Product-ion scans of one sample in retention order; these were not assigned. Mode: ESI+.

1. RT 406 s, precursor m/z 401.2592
Moderate (10–40 %): 157.0917, 167.0627, 178.0932, 231.1370, 235.0868, 247.0879, 274.1505, 275.1161, 275.1518, 385.2323 | Intense (> 40 %): 219.0976, 234.1189, 247.1272, 273.1056, 315.1552, 386.2393, 399.2010, 399.3082

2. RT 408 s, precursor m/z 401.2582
Moderate (10–40 %): 203.1054, 220.1036, 229.1109, 231.1294, 274.1517, 275.1260, 287.1605, 316.1546, 333.1950, 355.1825, 386.2369 | Intense (> 40 %): 219.0978, 234.1184, 247.0914, 273.1042, 315.1546, 399.1992, 399.3033

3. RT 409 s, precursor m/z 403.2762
Faint (≤ 10 %): 195.0948, 220.0983, 385.2356 | Moderate (10–40 %): 178.0923, 208.1045, 218.1247, 219.1001, 229.1217, 234.1217, 235.1203, 247.0936, 261.1078, 273.1468, 275.1244, 276.1284, 315.1544, 386.2413 | Intense (> 40 %): 401.2263

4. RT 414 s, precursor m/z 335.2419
Faint (≤ 10 %): 82.9431, 109.0621, 119.0830, 151.0730, 165.0964, 175.1105, 189.1594, 203.1853, 247.1572, 249.1429, 251.1590, 258.2914, 261.1816 | Moderate (10–40 %): 206.1239, 207.0966, 235.1569, 275.1600 | Intense (> 40 %): 234.1568

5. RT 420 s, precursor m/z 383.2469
Intense (> 40 %): 100.0722, 109.0039, 121.1029, 157.1038, 167.1462, 193.0529, 205.1079, 220.1780, 240.9665, 260.1213, 267.0689, 301.2188, 310.0851, 340.8756, 346.3731, 381.1479, 381.2048, 381.2855

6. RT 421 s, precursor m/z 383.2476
Intense (> 40 %): 111.0350, 119.0828, 143.0811, 151.0116, 159.0404, 161.1255, 223.0993, 234.7773, 235.1252, 243.0467, 301.2043, 330.9960, 331.8875, 335.1516, 341.2241, 363.1818, 369.2112, 377.2438

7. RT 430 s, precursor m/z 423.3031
Moderate (10–40 %): 180.1136, 207.0961, 237.1099, 277.1751, 278.1789, 288.9164, 291.2034, 293.1347, 294.1371, 319.1892, 381.1988, 406.2613 | Intense (> 40 %): 179.0636, 263.1571, 264.1647, 389.2651, 405.2519, 421.2585

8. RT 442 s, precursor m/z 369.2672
Faint (≤ 10 %): 179.0995, 297.1823, 364.2141, 365.7242 | Moderate (10–40 %): 257.1488, 329.2465 | Intense (> 40 %): 367.2233

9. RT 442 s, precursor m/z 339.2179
Moderate (10–40 %): 119.0873, 149.0905, 153.0167, 157.1086, 166.9351, 179.0356, 192.0943, 249.1481, 275.1667, 321.7090, 329.6931, 331.2029 | Intense (> 40 %): 183.1174, 186.1003, 220.1069, 254.1526, 277.1414, 337.2300

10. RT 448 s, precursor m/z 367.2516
Intense (> 40 %): 105.0703, 111.0808, 173.0953, 212.1210, 218.1024, 261.1191, 264.1447, 269.1794, 272.1517, 273.1649, 277.1632, 281.0171, 283.0259, 292.1562, 332.2108, 342.1758, 360.2089, 365.1631

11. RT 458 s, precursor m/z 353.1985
Moderate (10–40 %): 189.0137, 272.0933 | Intense (> 40 %): 271.0919

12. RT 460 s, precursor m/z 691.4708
Faint (≤ 10 %): 190.0173, 193.0812, 235.1241, 272.0946, 274.1815, 275.1585, 315.1891, 343.2205, 344.2335, 355.1724, 691.4688 | Moderate (10–40 %): 189.0138, 271.0918, 354.1728, 362.2350 | Intense (> 40 %): 353.1700, 361.2338

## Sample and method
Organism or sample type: Cyanobacteria
Mass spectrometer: maXis
Preparation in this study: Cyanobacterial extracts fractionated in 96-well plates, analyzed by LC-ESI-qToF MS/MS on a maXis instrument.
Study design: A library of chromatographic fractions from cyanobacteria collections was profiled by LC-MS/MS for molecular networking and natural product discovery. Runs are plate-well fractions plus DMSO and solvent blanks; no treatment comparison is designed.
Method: LC-ESI-qToF MS/MS, maXis
Project: Cyanobacteria
